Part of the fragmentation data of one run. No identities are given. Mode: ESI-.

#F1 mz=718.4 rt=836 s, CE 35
m/z	Intensität
254.6	1.00
282.7	0.07
358.4	0.07
462.2	0.07
479.7	0.20
598.7	0.04
718.2	0.21

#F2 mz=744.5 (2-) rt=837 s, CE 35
m/z	Intensität
254.6	0.62
280.6	1.00
281.6	0.06
282.8	0.12
390.1	0.07
462.0	0.07
478.6	0.05
479.7	0.30
505.7	0.11
518.4	0.03
560.6	0.07
744.2	0.18

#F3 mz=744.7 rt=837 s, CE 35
m/z	Intensität
254.4	0.15
254.8	0.22
280.6	1.00
281.4	0.15
282.4	0.11
298.3	0.04
308.4	0.07
320.5	0.07
370.5	0.09
420.4	0.13
479.8	0.26
492.4	0.10
505.9	0.09
578.6	0.05
744.9	0.03

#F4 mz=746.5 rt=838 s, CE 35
m/z	Intensität
254.8	1.00
280.4	0.30
282.6	0.10
320.4	0.27
346.5	0.04
416.2	0.06
417.6	0.04
474.3	0.06
488.4	0.06
507.9	0.06
746.3	0.86

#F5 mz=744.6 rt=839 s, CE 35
m/z	Intensität
253.6	0.04
254.6	0.45
280.5	1.00
282.6	0.37
283.2	0.09
308.8	0.06
380.7	0.07
404.4	0.06
410.7	0.05
440.5	0.07
479.8	0.41
505.9	0.06
520.7	0.07
560.6	0.08
724.7	0.05
744.2	0.33
744.7	0.03

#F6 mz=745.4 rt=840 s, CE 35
m/z	Intensität
253.5	0.07
254.6	0.25
255.5	0.20
280.5	1.00
281.6	0.66
282.7	0.25
283.6	0.08
308.8	0.16
332.6	0.04
382.5	0.13
405.4	0.08
430.1	0.28
436.4	0.08
454.5	0.09
480.0	0.28
480.8	0.29
497.4	0.05
505.7	0.03
507.2	0.04
745.3	0.27

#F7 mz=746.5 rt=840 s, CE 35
m/z	Intensität
254.7	1.00
282.5	0.13
302.4	0.21
326.2	0.11
332.5	0.05
414.4	0.13
426.3	0.08
445.5	0.18
450.3	0.18
462.6	0.11
469.3	0.11

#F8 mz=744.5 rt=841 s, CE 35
m/z	Intensität
254.5	0.24
255.3	0.16
280.6	1.00
282.2	0.08
308.8	0.04
452.4	0.09
479.7	0.41
744.4	0.33

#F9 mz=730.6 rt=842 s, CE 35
m/z	Intensität
254.6	1.00
280.8	0.08
308.8	0.08
360.4	0.04
402.8	0.27
464.7	0.05
466.3	0.14
473.7	0.26
484.6	0.03
491.7	0.58
558.5	0.15
730.3	0.34

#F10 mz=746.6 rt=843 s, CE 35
m/z	Intensität
254.6	1.00
280.6	0.11
281.2	0.05
281.7	0.13
282.4	0.15
282.8	0.21
372.5	0.06
374.6	0.08
380.6	0.07
435.7	0.21
444.8	0.07
462.3	0.12
476.3	0.05
480.1	0.05
480.8	0.11
494.6	0.12
507.8	0.42
520.7	0.11
522.5	0.09
524.5	0.06
562.5	0.07
586.5	0.05
642.7	0.06
686.8	0.12
706.5	0.06
726.6	0.08
746.3	0.42
746.7	0.24

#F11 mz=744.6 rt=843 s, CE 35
m/z	Intensität
254.5	0.44
280.5	1.00
282.7	0.17
308.5	0.09
492.2	0.11
515.5	0.04

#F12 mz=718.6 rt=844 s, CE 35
m/z	Intensität
254.6	1.00
282.7	0.07
350.6	0.10
358.5	0.08
419.4	0.05
461.7	0.05
479.9	0.28
486.6	0.08
494.9	0.06
570.7	0.05
578.4	0.04
658.7	0.05
718.3	0.63

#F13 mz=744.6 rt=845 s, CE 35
m/z	Intensität
254.7	0.42
280.7	1.00
281.5	0.21
282.8	0.05
308.9	0.17
479.8	0.21
506.0	0.13
580.4	0.09
744.2	0.39

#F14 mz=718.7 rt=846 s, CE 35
m/z	Intensität
254.6	1.00
304.6	0.05
316.3	0.09
386.6	0.04
392.5	0.04
406.4	0.04
418.2	0.16
430.4	0.05
444.6	0.20
479.7	0.04
496.3	0.07
514.5	0.03
574.5	0.05
618.6	0.06
698.7	0.20

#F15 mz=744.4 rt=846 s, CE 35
m/z	Intensität
254.6	0.40
280.6	1.00
281.5	0.04
282.6	0.24
450.5	0.04
479.8	0.33
505.8	0.12
744.1	0.17

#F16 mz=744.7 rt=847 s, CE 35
m/z	Intensität
254.6	0.70
255.3	0.09
280.6	1.00
281.3	0.08
282.6	0.56
300.7	0.06
302.3	0.21
308.3	0.05
354.5	0.06
364.6	0.05
372.5	0.17
374.4	0.15
375.1	0.12
382.5	0.15
396.4	0.10
420.5	0.08
424.5	0.06
426.4	0.11
454.6	0.16
470.5	0.24
474.6	0.24
482.4	0.23
506.4	0.10
535.5	0.06
538.6	0.07
544.9	0.27
604.5	0.10
696.6	0.08

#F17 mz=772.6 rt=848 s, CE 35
m/z	Intensität
254.7	0.08
280.7	0.80
282.7	0.19
308.7	1.00
309.2	0.04
310.6	0.18
439.6	0.06
461.7	0.06
507.8	0.44
528.7	0.04
612.5	0.06
626.7	0.05
628.6	0.05
726.3	0.11
772.4	0.45

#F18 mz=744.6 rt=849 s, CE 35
m/z	Intensität
254.5	0.55
280.5	1.00
282.6	0.22
308.5	0.24
330.4	0.05
377.4	0.04
476.6	0.04
479.7	0.32
492.4	0.09
505.8	0.05
512.7	0.09
520.3	0.03
658.8	0.05
744.2	0.57

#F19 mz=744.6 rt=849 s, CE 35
m/z	Intensität
254.5	0.64
280.6	1.00
281.3	0.14
281.8	0.18
282.7	0.70
291.7	0.06
328.7	0.05
386.3	0.05
414.4	0.12
439.3	0.24
458.7	0.07
476.6	0.05
479.7	0.52
487.6	0.04
496.5	0.07
502.4	0.04
505.8	0.15
664.5	0.06
684.8	0.12
744.2	0.39

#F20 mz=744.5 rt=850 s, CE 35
m/z	Intensität
254.6	0.39
255.4	0.09
280.7	1.00
282.6	0.12
308.9	0.19
392.4	0.03
436.3	0.07
461.8	0.04
477.9	0.04
479.8	0.11
500.7	0.10
505.5	0.04
520.5	0.04
554.5	0.04
640.6	0.04
744.5	0.15

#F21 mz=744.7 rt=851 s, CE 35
m/z	Intensität
254.7	0.33
280.4	1.00
282.6	0.21
283.1	0.34
304.7	0.13
305.4	0.04
314.4	0.06
366.6	0.07
422.6	0.15
456.4	0.06
540.4	0.15
544.4	0.12

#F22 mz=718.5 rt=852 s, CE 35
m/z	Intensität
254.7	1.00
255.7	0.11
354.5	0.03
404.3	0.04
410.4	0.06
414.3	0.07
479.7	0.22
514.5	0.04
576.7	0.08
592.7	0.03
618.6	0.06
718.2	0.21

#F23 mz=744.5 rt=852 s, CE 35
m/z	Intensität
254.6	0.40
280.6	1.00
282.2	0.18
282.8	0.05
396.5	0.03
413.1	0.04
479.7	0.52
499.6	0.08
506.0	0.10
644.8	0.17
744.3	0.23

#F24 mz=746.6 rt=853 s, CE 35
m/z	Intensität
254.7	1.00
280.7	0.15
281.7	0.06
282.6	0.37
301.5	0.03
322.6	0.07
348.5	0.10
374.2	0.11
376.4	0.05
382.3	0.11
397.3	0.06
404.5	0.05
417.1	0.14
435.7	0.14
450.4	0.06
462.3	0.11
480.6	0.07
482.5	0.09
498.4	0.08
502.4	0.16
508.0	0.25
554.3	0.11
582.7	0.06
586.7	0.05
636.7	0.04
667.0	0.13
726.8	0.07
746.5	0.40

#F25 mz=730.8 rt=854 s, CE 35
m/z	Intensität
254.7	0.44
308.8	0.08
321.9	0.11
360.2	0.10
366.4	0.11
370.4	0.09
388.7	0.13
402.8	0.15
414.8	0.10
420.5	0.13
434.3	0.07
440.4	0.07
446.2	0.13
465.8	0.23
473.8	0.15
476.4	0.10
491.8	1.00
526.6	0.14
530.6	0.07
542.4	0.11
546.6	0.10
562.3	0.09
564.6	0.10
586.5	0.12
606.5	0.11
630.6	0.14
670.9	0.10
730.5	0.28

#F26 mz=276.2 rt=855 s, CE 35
m/z	Intensität
131.2	0.07
150.3	0.10
161.4	0.17
171.4	0.17
188.2	0.12
189.4	0.12
192.6	0.30
195.4	0.20
207.4	0.15
209.4	0.38
215.3	0.22
215.6	0.20
227.4	0.58
229.4	0.52
231.8	0.60
233.1	0.40
235.6	0.55
247.5	0.10
255.2	1.00

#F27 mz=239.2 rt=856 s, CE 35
m/z	Intensität
134.3	0.14
136.1	0.03
153.3	0.03
154.2	0.44
155.0	0.06
166.6	0.03
170.3	0.03
174.3	0.18
178.4	0.09
190.3	0.08
194.6	0.44
195.3	0.04
196.3	1.00
198.3	0.17
198.7	0.08
199.3	0.06
218.4	0.13
239.3	0.15

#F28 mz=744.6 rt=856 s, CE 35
m/z	Intensität
254.5	0.77
255.5	0.10
280.7	1.00
282.6	0.17
346.2	0.20
364.4	0.06
470.4	0.12
479.9	0.38
505.8	0.08
536.4	0.03
540.4	0.07
600.6	0.05
604.6	0.10
616.6	0.04
640.5	0.05
744.7	0.12

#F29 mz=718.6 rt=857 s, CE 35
m/z	Intensität
254.5	1.00
255.5	0.11
282.6	0.07
393.6	0.04
408.5	0.03
418.2	0.04
472.3	0.08
479.8	0.07
514.4	0.05
534.6	0.08
550.7	0.05
574.6	0.03
595.4	0.12
698.9	0.05
718.3	0.26

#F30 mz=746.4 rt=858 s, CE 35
m/z	Intensität
254.6	1.00
255.6	0.12
281.4	0.06
282.5	0.30
352.7	0.06
368.6	0.19
392.4	0.14
401.4	0.09
406.5	0.06
435.6	0.07
439.3	0.07
473.7	0.19
508.0	0.09
517.5	0.05
582.6	0.03
638.5	0.03
705.8	0.07
746.4	0.22

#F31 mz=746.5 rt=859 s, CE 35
m/z	Intensität
254.5	1.00
280.7	0.11
282.4	0.10
282.8	0.05
300.3	0.18
358.6	0.08
410.2	0.05
432.5	0.05
454.4	0.06
490.0	0.12
497.4	0.04
586.7	0.12

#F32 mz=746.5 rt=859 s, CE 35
m/z	Intensität
254.7	1.00
281.5	0.14
282.8	0.61
298.1	0.05
433.2	0.11
435.9	0.52
453.4	0.08
454.5	0.07
460.5	0.13
461.8	0.04
508.0	0.60
522.6	0.39
622.9	0.19
666.6	0.04
686.7	0.08
746.3	0.73

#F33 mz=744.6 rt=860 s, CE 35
m/z	Intensität
280.6	1.00
281.5	0.36
282.9	0.12
352.5	0.20
358.4	0.05
378.5	0.11
402.3	0.15
414.5	0.04
438.6	0.05
451.4	0.09
454.5	0.05
461.4	0.05

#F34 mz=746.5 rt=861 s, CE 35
m/z	Intensität
254.5	1.00
255.5	0.04
281.8	0.11
282.5	0.32
283.0	0.05
300.5	0.10
318.2	0.04
366.3	0.04
390.6	0.04
398.6	0.11
422.4	0.05
435.6	0.05
442.4	0.04
449.6	0.06
458.4	0.05
472.3	0.13
476.4	0.06
479.8	0.25
507.9	0.20
540.6	0.06
542.4	0.16
560.8	0.18
598.5	0.05
646.7	0.13
686.5	0.08
706.7	0.15
746.2	0.26
746.8	0.11

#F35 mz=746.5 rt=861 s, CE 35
m/z	Intensität
254.7	1.00
255.5	0.09
255.9	0.18
282.6	0.49
283.3	0.24
312.4	0.03
374.7	0.09
380.4	0.12
392.1	0.10
417.6	0.03
435.8	0.13
508.0	0.26
515.8	0.03
522.3	0.25
565.5	0.04
746.3	0.51

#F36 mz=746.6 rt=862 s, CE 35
m/z	Intensität
254.2	0.08
254.6	1.00
255.6	0.07
256.7	0.09
280.7	0.08
281.7	0.14
282.6	0.15
283.5	0.12
336.4	0.17
412.3	0.17
422.6	0.11
428.4	0.06
434.3	0.11
445.5	0.07
452.5	0.09
462.8	0.16
470.4	0.09
507.7	0.35
516.5	0.16
522.4	0.16
542.5	0.11
558.5	0.11
582.5	0.09
602.7	0.08
706.8	0.06
726.7	0.06
746.3	0.24
746.8	0.06

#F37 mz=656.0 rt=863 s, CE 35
m/z	Intensität
315.5	0.26
337.5	0.20
339.4	0.17
368.3	0.12
383.5	0.13
391.4	0.12
398.4	0.23
403.5	0.18
419.4	0.13
421.6	0.21
431.3	0.21
432.3	0.17
439.4	0.18
444.5	0.14
461.3	0.27
471.5	0.79
475.5	0.26
511.7	0.27
515.5	0.33
527.6	0.19
531.6	0.18
535.5	0.36
555.5	0.31
575.6	0.30
595.6	0.55
615.8	0.14
635.7	0.23
655.7	1.00

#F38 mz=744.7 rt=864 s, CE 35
m/z	Intensität
254.5	0.54
280.5	1.00
282.4	0.06
298.3	0.04
308.5	0.08
320.5	0.05
330.6	0.08
456.5	0.16
479.9	0.07
505.8	0.13
514.4	0.03
520.7	0.12
534.8	0.04
744.7	0.15

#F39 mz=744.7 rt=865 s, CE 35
m/z	Intensität
254.5	0.63
280.6	1.00
282.2	0.25
366.5	0.04
370.4	0.04
389.2	0.04
412.3	0.09
420.4	0.05
428.0	0.19
430.7	0.05
432.4	0.04
454.4	0.05
474.7	0.06
479.6	0.07
480.0	0.17
500.4	0.04
518.5	0.07
520.5	0.13
536.8	0.09
544.5	0.05
564.4	0.09
601.4	0.06
664.5	0.11
704.7	0.23
745.0	0.06

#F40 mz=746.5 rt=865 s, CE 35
m/z	Intensität
254.7	1.00
282.0	0.19
282.7	0.66
308.2	0.17
398.3	0.04
402.5	0.11
417.6	0.17
447.5	0.43
458.4	0.17
482.5	0.06
489.7	0.23
507.8	0.68
526.5	0.11
562.6	0.09
566.6	0.09
582.7	0.51
607.7	0.04
622.6	0.26
707.0	0.13
746.3	0.38

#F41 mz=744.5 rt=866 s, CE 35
m/z	Intensität
254.6	0.24
255.2	0.06
280.6	1.00
282.5	0.17
366.3	0.06
452.3	0.04
477.5	0.24
479.7	0.17
482.6	0.10
505.8	0.08
544.8	0.05
554.6	0.12
744.1	0.38

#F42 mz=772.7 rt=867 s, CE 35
m/z	Intensität
280.5	0.59
282.6	0.26
283.0	0.07
308.7	1.00
309.5	0.06
310.4	0.09
312.4	0.05
318.5	0.13
364.2	0.13
374.2	0.16
402.5	0.27
412.4	0.07
436.2	0.19
443.6	0.14
454.5	0.07
461.7	0.09
488.6	0.07
507.9	0.40
548.5	0.14
568.5	0.07
577.5	0.21
584.8	0.14
588.5	0.26
608.6	0.07
626.6	0.12
632.6	0.17
692.8	0.07
772.4	0.71

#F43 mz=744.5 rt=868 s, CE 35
m/z	Intensität
254.6	0.65
280.8	1.00
281.9	0.06
400.7	0.04
461.6	0.12
477.7	0.06
479.7	0.21
500.5	0.06
505.8	0.12
684.5	0.04
744.2	0.26
744.7	0.04

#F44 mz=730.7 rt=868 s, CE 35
m/z	Intensität
254.6	1.00
280.7	0.11
304.5	0.11
311.8	0.15
316.4	0.17
333.3	0.32
366.6	0.17
368.4	0.08
402.6	0.29
410.2	0.14
421.0	0.12
424.4	0.07
426.7	0.08
440.5	0.10
446.6	0.07
466.5	0.09
473.8	0.23
475.5	0.09
491.8	0.97
502.5	0.08
506.5	0.19
584.5	0.08
610.6	0.22
630.7	0.09
646.1	0.08
650.7	0.17
710.6	0.14
730.8	0.31

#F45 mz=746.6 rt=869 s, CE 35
m/z	Intensität
188.2	0.05
254.6	1.00
281.5	0.08
282.5	0.56
322.7	0.19
344.5	0.14
384.4	0.08
388.3	0.16
392.4	0.05
400.8	0.05
422.0	0.26
428.8	0.03
438.4	0.05
458.3	0.07
462.3	0.07
474.5	0.03
479.6	0.03
507.8	0.22
542.5	0.12
562.5	0.10
586.6	0.12
600.5	0.05
602.6	0.06
686.8	0.33
726.6	0.16
728.7	0.08
746.7	0.40

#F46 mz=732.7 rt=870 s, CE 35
m/z	Intensität
299.7	0.42
316.3	0.29
366.5	0.50
372.5	0.21
377.6	0.21
380.9	0.32
396.7	0.63
404.6	0.76
412.5	0.29
428.4	0.32
432.5	0.37
448.4	0.63
452.4	0.39
468.6	0.68
484.6	0.47
493.7	0.45
494.7	0.32
502.5	0.24
506.5	0.32
548.7	0.29
552.8	0.32
568.6	0.32
588.7	0.29
612.7	1.00
648.8	0.39
652.4	0.32
712.6	0.82
732.7	0.87

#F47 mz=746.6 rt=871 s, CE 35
m/z	Intensität
254.7	1.00
280.5	0.19
281.7	0.14
282.6	0.76
298.4	0.17
318.6	0.34
402.4	0.03
411.7	0.31
436.6	0.03
438.4	0.67
456.4	0.07
482.3	0.19
502.4	0.28
507.6	0.59
516.7	0.03
522.6	0.09
524.7	0.19
558.5	0.14
560.7	0.09
582.5	0.19
598.6	0.10
602.8	0.10
606.7	0.21
638.7	0.03
646.5	0.05
746.6	0.22

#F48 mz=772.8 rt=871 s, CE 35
m/z	Intensität
280.6	1.00
282.7	0.29
307.9	0.04
308.6	0.79
314.3	0.09
384.4	0.10
390.5	0.06
414.4	0.05
422.0	0.11
448.2	0.06
462.1	0.11
468.4	0.12
470.5	0.05
502.4	0.12
506.6	0.16
507.9	0.53
533.7	0.11
542.4	0.06
548.7	0.11
562.8	0.07
568.7	0.06
586.7	0.13
588.5	0.04
608.6	0.07
624.7	0.04
628.6	0.10
632.6	0.06
652.6	0.06

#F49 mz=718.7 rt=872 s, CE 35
m/z	Intensität
254.6	1.00
300.5	0.04
328.4	0.05
341.6	0.03
346.7	0.12
384.3	0.07
400.7	0.11
414.3	0.04
416.3	0.05
432.6	0.03
442.5	0.06
446.5	0.17
454.5	0.15
466.4	0.05
478.8	0.03
479.7	0.14
514.7	0.14
532.5	0.06
534.4	0.09
552.5	0.11
574.6	0.12
618.7	0.04
634.7	0.04
655.0	0.05
658.6	0.04
678.8	0.07
698.8	0.11
718.6	0.41

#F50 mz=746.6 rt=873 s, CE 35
m/z	Intensität
254.6	1.00
255.7	0.05
282.0	0.05
282.6	0.19
283.3	0.03
299.4	0.05
330.5	0.05
334.3	0.06
340.4	0.07
350.4	0.07
376.5	0.10
394.4	0.05
400.5	0.22
412.4	0.05
415.3	0.05
422.6	0.07
428.6	0.07
448.3	0.06
451.4	0.04
456.3	0.28
459.1	0.05
462.6	0.08
474.5	0.06
494.5	0.09
497.2	0.04
502.5	0.06
514.8	0.05
526.5	0.06

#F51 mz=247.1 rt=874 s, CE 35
m/z	Intensität
110.1	0.14
130.0	0.35
132.2	0.12
142.3	0.08
144.7	0.19
158.6	0.53
162.1	0.14
166.4	0.07
178.3	0.39
180.4	0.13
182.6	0.24
186.2	0.14
187.0	0.04
198.4	0.74
200.6	0.62
202.0	0.16
206.6	0.54
226.3	1.00
247.2	0.19

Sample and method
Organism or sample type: Mus musculus
MS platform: ABI Sciex 5500 QTrap
Material: embryonic eye lens
Genotype: wild type
Time: embryonic day 18.5
Method: EMS with IDA, negative mode, C18
Sample: chromatography: Reversed phase; Thermo Accucore C18 (100 x 4.6mm, 2um); sample source: Eye lens tissue
Project: Deficiency in glutathione peroxidase 4 (GPX4) results in abnormal lens development and newborn cataract
